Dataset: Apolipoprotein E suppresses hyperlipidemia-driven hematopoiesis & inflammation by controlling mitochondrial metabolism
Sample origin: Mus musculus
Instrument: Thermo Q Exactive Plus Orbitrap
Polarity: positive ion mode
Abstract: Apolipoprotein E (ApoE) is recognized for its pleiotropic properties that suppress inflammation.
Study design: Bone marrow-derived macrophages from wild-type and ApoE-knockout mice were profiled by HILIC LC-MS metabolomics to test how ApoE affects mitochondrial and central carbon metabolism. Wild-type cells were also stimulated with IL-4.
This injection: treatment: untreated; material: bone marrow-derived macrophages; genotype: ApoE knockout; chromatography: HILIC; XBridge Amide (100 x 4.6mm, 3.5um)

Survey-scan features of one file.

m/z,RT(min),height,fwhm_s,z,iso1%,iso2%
123.0553,0.07,4.6e5,184,-,-,-
145.1699,0.10,6.7e5,12,1,7,-
113.1073,0.10,5.8e5,23,-,-,-
183.1622,0.10,2.9e5,7,-,-,-
117.1386,0.10,2.4e5,21,-,-,-
186.1963,0.10,2.2e5,12,-,-,-
173.2012,0.10,1.4e5,10,-,-,-
156.1495,0.10,1.3e5,31,-,-,-
210.1811,0.10,1.1e5,7,-,-,-
212.2121,0.10,1.1e5,21,-,-,-
70.0652,0.10,9.3e4,172,-,-,-
114.0914,0.10,8.1e4,165,-,-,-
284.2065,0.10,5.9e4,21,-,-,-
171.1126,0.10,4.6e4,12,-,-,-
139.9147,0.13,4.4e5,26,-,-,-
100.1120,0.13,4.0e5,14,-,-,-
185.1647,0.13,3.3e5,16,-,-,-
72.0809,0.13,3.0e5,42,-,-,-
123.9408,0.13,2.5e5,21,-,-,-
116.1070,0.13,2.3e5,43,-,-,-
118.1226,0.13,2.2e5,12,-,-,-
144.1383,0.13,1.7e5,19,-,-,-
338.1626,0.13,1.2e5,12,-,-,-
74.0943,0.13,1.1e5,14,-,-,-
224.8922,0.13,9.4e4,12,-,-,-
225.0293,0.13,8.8e4,21,-,-,-
141.9128,0.13,8.0e4,18,-,-,-
240.8660,0.13,6.7e4,12,-,-,-
107.9668,0.13,6.4e4,14,-,-,-
171.1855,0.13,6.4e4,16,-,-,-
217.1546,0.13,6.2e4,17,-,-,-
125.1073,0.13,5.3e4,28,-,-,-
184.0029,0.13,4.4e4,21,-,-,-
238.2276,0.16,8.0e5,14,-,-,-
143.1543,0.16,1.2e5,21,-,-,-
240.1804,0.16,7.0e4,24,-,-,-
252.2168,0.16,6.8e4,22,-,-,-
124.1121,0.16,5.0e4,18,-,-,-
210.1964,0.19,4.7e5,28,1,13,-
159.1491,0.19,4.3e5,26,-,-,-
182.1651,0.19,1.8e5,35,-,-,-
83.0581,0.19,1.4e5,11,-,-,-
125.0710,0.19,8.1e4,170,-,-,-
197.8733,0.19,7.0e4,52,-,-,-
183.1491,0.19,6.4e4,32,-,-,-
213.8471,0.19,4.3e4,54,-,-,-
118.0862,0.22,9.1e5,21,-,-,-
157.1335,0.27,1.8e5,37,1,11,-
115.0866,0.27,8.0e4,170,-,-,-
271.8058,0.27,3.4e4,61,-,-,-
134.1175,0.33,6.0e4,35,-,-,-
194.1176,0.33,3.4e4,169,-,-,-
158.1539,0.36,1.1e5,167,-,-,-
83.0578,0.39,1.2e5,42,-,-,-
159.1128,0.51,2.6e5,234,-,-,-
262.9814,0.51,4.8e4,64,-,-,-
171.1492,0.54,4.3e5,220,-,-,-
118.0862,0.57,9.5e5,106,-,-,-
126.0549,0.57,6.9e4,169,-,-,-
81.0423,0.57,5.5e4,61,-,-,-
166.0975,0.57,3.8e4,166,-,-,-
83.0629,0.60,1.3e5,33,-,-,-
199.1804,0.60,1.0e5,175,-,-,-
102.0339,0.60,4.1e4,57,-,-,-
199.1077,0.65,1.0e5,177,-,-,-
202.1801,0.68,4.2e5,177,-,-,-
129.1022,0.68,1.1e5,177,-,-,-
262.2012,0.68,4.7e4,169,-,-,-
123.0916,0.68,4.6e4,169,-,-,-
143.0815,0.68,3.5e4,160,-,-,-
90.0550,0.71,1.1e6,97,-,-,-
114.0662,0.71,9.6e5,97,-,-,-
131.1179,0.71,3.8e5,169,-,-,-
186.0580,0.74,1.7e5,167,-,-,-
128.0706,0.77,9.6e4,174,-,-,-
228.2321,0.80,6.3e4,172,-,-,-
172.1525,0.86,4.5e4,172,-,-,-
203.1834,0.97,5.2e4,169,-,-,-
136.0618,1.00,1.3e5,179,-,-,-
110.0713,1.12,7.3e4,172,-,-,-
134.0713,1.12,6.8e4,169,-,-,-
112.0618,1.12,4.8e4,45,-,-,-
148.0869,1.12,3.4e4,167,-,-,-
120.0557,1.15,1.5e5,179,-,-,-
187.1263,1.15,8.7e4,174,-,-,-
245.1149,1.15,6.4e4,157,-,-,-
230.8100,1.29,3.5e4,150,-,-,-
83.0686,1.64,3.4e4,23,-,-,-
79.0291,1.67,5.2e5,131,-,-,-
229.1409,1.76,5.9e4,152,-,-,-
214.2528,1.82,4.2e4,166,-,-,-
304.0610,1.85,3.9e4,146,-,-,-
83.0515,1.88,3.6e4,40,-,-,-
150.1125,1.90,4.8e4,169,-,-,-
346.3311,1.93,1.9e5,44,1,22,-
83.0686,1.93,3.6e4,35,-,-,-
125.0821,1.96,5.6e4,164,-,-,-
262.9813,2.02,4.4e4,45,-,-,-
81.0424,2.05,4.6e4,66,-,-,-
274.2739,2.11,7.2e4,17,-,-,-
374.3624,2.14,4.2e4,44,-,-,-
118.0862,2.20,8.4e5,16,-,-,-
351.1578,2.22,1.4e5,141,1,17,-
172.0968,2.22,1.1e5,177,-,-,-
210.0526,2.22,1.0e5,117,-,-,-
282.9798,2.22,6.8e4,63,-,-,-
246.2426,2.22,4.5e4,9,-,-,-
155.0702,2.22,4.1e4,167,-,-,-
310.1313,2.25,9.9e4,24,-,-,-
331.0606,2.28,9.5e4,21,-,-,-
314.3413,2.28,5.8e4,9,-,-,-
194.0786,2.28,5.2e4,117,-,-,-
315.0866,2.28,4.0e4,28,-,-,-
114.0662,2.31,8.4e5,33,-,-,-
83.0626,2.31,1.1e5,42,-,-,-
267.0061,2.31,1.1e5,101,-,-,-
286.3102,2.31,6.6e4,5,-,-,-
330.3363,2.31,3.9e4,37,-,-,-
112.8957,2.34,6.1e5,162,-,-,-
146.0188,2.34,5.8e5,155,-,-,-
202.9692,2.34,5.5e5,145,-,-,-
218.9432,2.34,5.0e5,152,-,-,-
186.9953,2.34,2.9e5,155,-,-,-
138.9383,2.34,2.8e5,157,-,-,-
114.8928,2.34,2.0e5,162,-,-,-
234.9170,2.34,1.5e5,150,-,-,-
104.0706,2.34,1.4e5,179,-,-,-
300.9460,2.34,1.0e5,64,-,-,-
284.9720,2.34,9.5e4,143,-,-,-
301.1868,2.34,8.0e4,111,-,-,-
230.2478,2.34,7.4e4,7,-,-,-
268.9982,2.34,7.1e4,152,-,-,-
220.9413,2.34,6.4e4,154,-,-,-
274.2376,2.34,5.6e4,5,-,-,-
244.7868,2.34,4.5e4,145,-,-,-
241.1180,2.34,3.9e4,19,-,-,-
264.9756,2.34,3.9e4,31,-,-,-
182.0812,2.34,3.7e4,169,-,-,-
238.0474,2.34,3.6e4,10,-,-,-
116.8908,2.34,3.4e4,160,-,-,-
409.1829,2.37,1.1e5,10,-,-,-
365.1568,2.37,1.0e5,12,1,23,-
388.2538,2.37,6.8e4,10,-,-,-
453.2092,2.37,6.7e4,10,-,-,-
432.2799,2.37,5.4e4,10,-,-,-
349.1828,2.37,5.3e4,14,-,-,-
260.1604,2.37,4.9e4,84,-,-,-
133.0760,2.37,4.7e4,26,-,-,-
497.2354,2.37,4.3e4,12,-,-,-
260.2221,2.37,3.9e4,17,-,-,-
476.3063,2.37,3.8e4,14,-,-,-
376.9319,2.37,3.5e4,24,-,-,-
305.1568,2.40,1.2e5,16,-,-,-
196.9523,2.40,9.0e4,33,1,16,-
344.2277,2.40,8.6e4,10,-,-,-
300.2015,2.40,8.5e4,16,-,-,-
279.0932,2.40,6.8e4,175,-,-,-
130.1591,2.40,6.6e4,164,-,-,-
124.0240,2.40,6.1e4,35,-,-,-
139.0179,2.40,5.4e4,40,-,-,-
153.0633,2.40,4.8e4,120,-,-,-
81.0422,2.40,4.5e4,28,-,-,-
339.0173,2.40,3.7e4,28,-,-,-
307.0623,2.40,3.5e4,19,-,-,-
280.9544,2.40,3.4e4,40,-,-,-
206.0774,2.43,6.5e5,42,1,8,12
222.0050,2.43,5.2e5,33,1,8,-
281.0896,2.43,3.8e5,59,1,10,6
183.0614,2.43,3.4e5,30,-,-,-
200.9966,2.43,3.1e5,153,-,-,-
237.9788,2.43,3.1e5,31,1,6,22
146.1652,2.43,2.6e5,23,1,7,-
199.9991,2.43,2.3e5,184,-,-,-
261.1309,2.43,2.1e5,17,1,12,-
200.0229,2.43,1.9e5,35,-,-,-
166.0516,2.43,1.9e5,38,1,14,8
206.0274,2.43,1.6e5,30,1,11,16
277.1047,2.43,1.4e5,17,1,16,-
224.0880,2.43,1.4e5,28,-,-,-
225.0719,2.43,1.2e5,33,-,-,-
243.1339,2.43,1.1e5,164,1,15,-
262.9781,2.43,1.1e5,28,1,22,-
321.1307,2.43,1.1e5,14,-,-,-
248.1698,2.43,1.0e5,166,-,-,-
265.1159,2.43,9.2e4,35,-,-,-
294.9291,2.43,9.0e4,30,-,-,-
240.0655,2.43,8.3e4,38,-,-,-
364.1419,2.43,7.8e4,150,-,-,-
256.1754,2.43,7.2e4,19,-,-,-
185.0213,2.43,7.1e4,42,-,-,-
161.9927,2.43,6.8e4,164,-,-,-
240.0276,2.43,6.7e4,115,-,-,-
360.9577,2.43,6.5e4,28,-,-,-
323.0398,2.43,5.6e4,19,-,-,-
344.9826,2.43,5.3e4,23,-,-,-
185.0589,2.43,5.2e4,33,-,-,-
316.9200,2.43,4.9e4,71,-,-,-
202.9941,2.43,4.8e4,84,-,-,-
294.1729,2.43,4.4e4,160,-,-,-
137.9436,2.43,4.2e4,155,-,-,-
204.9675,2.43,3.6e4,73,-,-,-
290.1053,2.43,3.5e4,155,-,-,-
140.0017,2.46,2.4e5,38,-,-,-
199.0389,2.46,2.2e5,31,1,12,-
278.9558,2.46,1.8e5,30,-,-,-
170.1287,2.46,1.6e5,166,-,-,-
106.0457,2.46,1.3e5,171,-,-,-
233.0785,2.46,9.9e4,23,-,-,-
247.0039,2.46,8.7e4,30,-,-,-
266.1055,2.46,5.5e4,171,-,-,-
246.7840,2.46,4.9e4,145,-,-,-
200.0044,2.46,4.6e4,73,-,-,-
241.0255,2.46,3.8e4,155,-,-,-
308.1157,2.46,3.5e4,167,-,-,-
195.1227,2.48,1.1e5,35,-,-,-
198.0105,2.48,7.6e4,160,-,-,-
184.0454,2.48,5.7e4,33,-,-,-
239.1488,2.48,5.2e4,21,-,-,-
226.0477,2.48,3.6e4,110,-,-,-
90.0550,2.51,1.1e6,123,-,-,-
118.0863,2.51,9.0e5,21,1,6,2
247.1665,2.51,8.0e5,166,-,-,-
241.0495,2.51,3.1e5,33,-,-,-
217.1046,2.51,2.6e5,21,1,10,-
246.2063,2.51,2.2e5,24,-,-,-
170.0811,2.51,3.7e4,167,-,-,-
212.1491,2.51,3.3e4,40,-,-,-
199.0012,2.54,9.4e5,158,-,-,-
124.0870,2.54,6.8e5,169,-,-,-
165.1135,2.54,7.5e4,166,-,-,-
146.0812,2.54,6.6e4,172,-,-,-
109.0760,2.54,5.5e4,166,-,-,-
83.0638,2.54,5.4e4,31,-,-,-
296.9277,2.54,5.0e4,40,-,-,-
268.1040,2.54,4.9e4,172,-,-,-
381.1681,2.54,4.1e4,84,-,-,-
123.0845,2.54,3.7e4,159,-,-,-
184.0619,2.54,3.4e4,33,-,-,-
122.0713,2.57,7.0e4,171,-,-,-
176.0917,2.57,3.8e4,172,-,-,-
108.0556,2.57,3.5e4,167,-,-,-
81.0426,2.63,4.4e4,38,-,-,-
81.0473,2.69,4.3e4,21,-,-,-
173.0784,2.69,3.5e4,44,-,-,-
130.0863,2.72,7.7e4,174,-,-,-
127.0727,2.72,4.0e4,38,-,-,-
508.3181,2.72,3.6e4,9,-,-,-
118.0863,2.80,8.4e5,67,-,-,-
492.3238,2.80,7.3e5,9,1,31,-
475.2970,2.80,1.0e5,10,-,-,-
891.3533,2.83,3.5e5,8,1,59,-
817.2577,2.83,9.3e4,7,-,-,-
77.0710,2.83,5.4e4,7,-,-,-
850.2496,2.86,8.1e5,8,1,83,70
672.3421,2.86,4.3e5,15,1,37,-
701.4081,2.86,4.2e5,8,1,44,-
98.5996,2.86,3.0e5,8,-,-,-
723.1426,2.86,2.4e5,8,1,74,66
797.1604,2.86,2.0e5,8,-,-,-
98.5977,2.86,2.0e5,7,-,-,-
685.4342,2.86,1.7e5,8,-,-,-
871.1786,2.86,1.6e5,7,1,76,-
799.1581,2.86,1.1e5,7,-,-,-
874.1789,2.86,7.9e4,7,-,-,-
65.0193,2.86,6.8e4,164,-,-,-
885.3669,2.89,1.0e6,8,-,-,-
684.2018,2.89,3.6e5,10,-,-,-
458.3150,2.89,3.4e5,7,-,-,-
851.5204,2.89,3.4e5,8,-,-,-
98.4862,2.89,3.1e5,8,-,-,-
659.2872,2.89,3.0e5,8,-,-,-
649.1239,2.89,2.8e5,8,1,58,73
758.2203,2.89,2.7e5,10,1,72,-
685.2027,2.89,2.6e5,7,1,44,-
75.6080,2.89,2.3e5,7,-,-,-
98.2820,2.89,1.9e5,7,-,-,-
832.2404,2.89,1.5e5,10,1,83,-
571.3958,2.89,1.3e5,7,-,-,-
585.4110,2.89,1.2e5,7,-,-,-
75.6068,2.89,1.2e5,7,-,-,-
891.5147,2.89,1.0e5,7,-,-,-
675.2601,2.91,1.1e6,10,1,40,12
72.7026,2.91,1.1e6,7,-,-,-
385.2735,2.91,7.5e5,13,1,28,-
387.2898,2.91,4.1e5,10,1,33,-
72.8141,2.91,3.4e5,8,-,-,-
858.5265,2.91,3.1e5,10,1,58,-
869.5304,2.91,2.6e5,8,-,-,-
867.5148,2.91,2.4e5,8,1,65,-
700.3126,2.91,1.9e5,8,-,-,-
72.8130,2.91,1.7e5,8,-,-,-
853.5357,2.91,1.6e5,10,-,-,-
845.5278,2.91,1.6e5,7,-,-,-
389.3060,2.91,1.5e5,7,-,-,-
547.4591,2.91,1.3e5,7,-,-,-
72.7014,2.94,5.6e5,3,-,-,-
429.2402,2.94,4.4e5,8,-,-,-
369.3517,2.94,4.0e5,12,-,-,-
686.3568,2.94,4.0e5,8,1,34,-
537.5359,2.94,3.9e5,8,-,-,-
638.3366,2.94,3.6e5,8,-,-,-
361.2738,2.94,3.4e5,12,-,-,-
575.1055,2.94,3.3e5,8,1,47,40
444.2987,2.94,3.0e5,12,-,-,-
430.2833,2.94,3.0e5,12,-,-,-
621.3099,2.94,3.0e5,7,-,-,-
371.1014,2.94,2.7e5,8,-,-,-
345.1850,2.94,2.6e5,12,-,-,-
825.5063,2.94,2.6e5,7,-,-,-
450.3219,2.94,2.5e5,5,-,-,-
506.2538,2.94,2.4e5,8,-,-,-
849.5045,2.94,2.3e5,10,-,-,-
416.2671,2.94,2.3e5,8,-,-,-
843.5135,2.94,2.1e5,10,1,57,-
413.2661,2.94,1.8e5,8,-,-,-
834.5267,2.94,1.8e5,5,-,-,-
827.5209,2.94,1.8e5,7,-,-,-
398.3629,2.94,1.8e5,7,-,-,-
419.3160,2.94,1.5e5,7,-,-,-
95.6153,2.94,1.4e5,7,-,-,-
641.4448,2.94,1.4e5,8,-,-,-
727.3849,2.94,1.3e5,5,-,-,-
488.3954,2.94,9.5e4,7,-,-,-
420.3322,2.97,1.1e6,8,1,26,-
814.5576,2.97,1.0e6,10,1,51,27
480.1573,2.97,7.4e5,8,1,36,23
394.2598,2.97,6.1e5,10,-,-,-
812.5422,2.97,5.6e5,10,1,40,-
443.2196,2.97,5.3e5,7,-,-,-
502.3411,2.97,5.0e5,12,1,28,-
488.3250,2.97,4.4e5,10,-,-,-
546.3674,2.97,4.4e5,10,-,-,-
670.3269,2.97,4.3e5,7,-,-,-
532.3516,2.97,3.6e5,7,-,-,-
590.3930,2.97,2.6e5,7,-,-,-
384.3471,2.97,2.5e5,8,-,-,-
388.3423,2.97,2.5e5,8,-,-,-
463.1311,2.97,2.4e5,7,-,-,-
881.4703,2.97,1.2e5,8,-,-,-
424.3056,3.00,9.7e5,10,-,-,-
407.2789,3.00,9.4e5,10,-,-,-
127.1118,3.00,9.2e5,12,-,-,-
358.2952,3.00,8.3e5,10,-,-,-
349.2010,3.00,7.5e5,8,-,-,-
356.3161,3.00,6.7e5,10,-,-,-
404.3371,3.00,6.6e5,10,-,-,-
342.3002,3.00,6.5e5,8,-,-,-
344.2795,3.00,5.6e5,10,-,-,-
387.1571,3.00,5.5e5,7,-,-,-
339.2892,3.00,5.3e5,20,-,-,-
366.3733,3.00,5.0e5,8,-,-,-
518.3358,3.00,4.8e5,7,-,-,-
440.4095,3.00,4.3e5,10,-,-,-
374.2902,3.00,4.3e5,12,-,-,-
474.3093,3.00,4.3e5,8,-,-,-
256.2273,3.00,4.2e5,15,-,-,-
538.5196,3.00,4.1e5,8,-,-,-
325.2736,3.00,3.7e5,7,-,-,-
389.2690,3.00,3.3e5,7,-,-,-
460.2936,3.00,2.9e5,7,-,-,-
371.1832,3.00,2.5e5,7,-,-,-
183.1745,3.00,2.4e5,17,-,-,-
308.1435,3.00,2.4e5,7,-,-,-
468.4408,3.00,2.0e5,7,-,-,-
441.7875,3.00,2.0e5,7,-,-,-
407.2557,3.00,2.0e5,7,-,-,-
388.3051,3.00,2.0e5,12,-,-,-
414.3579,3.00,1.9e5,7,-,-,-
429.3726,3.00,1.7e5,10,-,-,-
209.1775,3.03,1.1e6,7,-,-,-
444.3795,3.03,1.0e6,8,-,-,-
343.1540,3.03,1.0e6,8,-,-,-
413.2298,3.03,9.9e5,8,-,-,-
323.2942,3.03,9.2e5,7,-,-,-
355.3684,3.03,9.2e5,7,-,-,-
408.3078,3.03,8.9e5,7,-,-,-
191.1431,3.03,8.4e5,7,-,-,-
198.1854,3.03,8.3e5,8,-,-,-
173.1326,3.03,8.0e5,7,-,-,-
208.1697,3.03,7.8e5,7,-,-,-
163.0754,3.03,7.5e5,7,-,-,-
297.2424,3.03,7.5e5,8,-,-,-
381.1101,3.03,6.1e5,8,-,-,-
169.1588,3.03,4.9e5,12,-,-,-
328.2845,3.03,4.6e5,8,-,-,-
673.6592,3.03,4.5e5,7,-,-,-
387.3107,3.03,4.4e5,8,-,-,-
254.2116,3.03,4.3e5,7,-,-,-
149.0234,3.03,4.3e5,13,-,-,-
368.3160,3.03,4.1e5,10,-,-,-
365.1357,3.03,4.0e5,7,-,-,-
523.2465,3.03,4.0e5,7,-,-,-
430.2435,3.03,3.8e5,8,-,-,-
333.2062,3.03,3.6e5,7,-,-,-
419.2826,3.03,3.6e5,8,-,-,-
346.2586,3.03,3.6e5,13,-,-,-
543.3433,3.03,3.5e5,7,-,-,-
438.2842,3.03,3.4e5,7,-,-,-
299.1620,3.03,3.4e5,7,-,-,-
311.2578,3.03,3.3e5,10,-,-,-
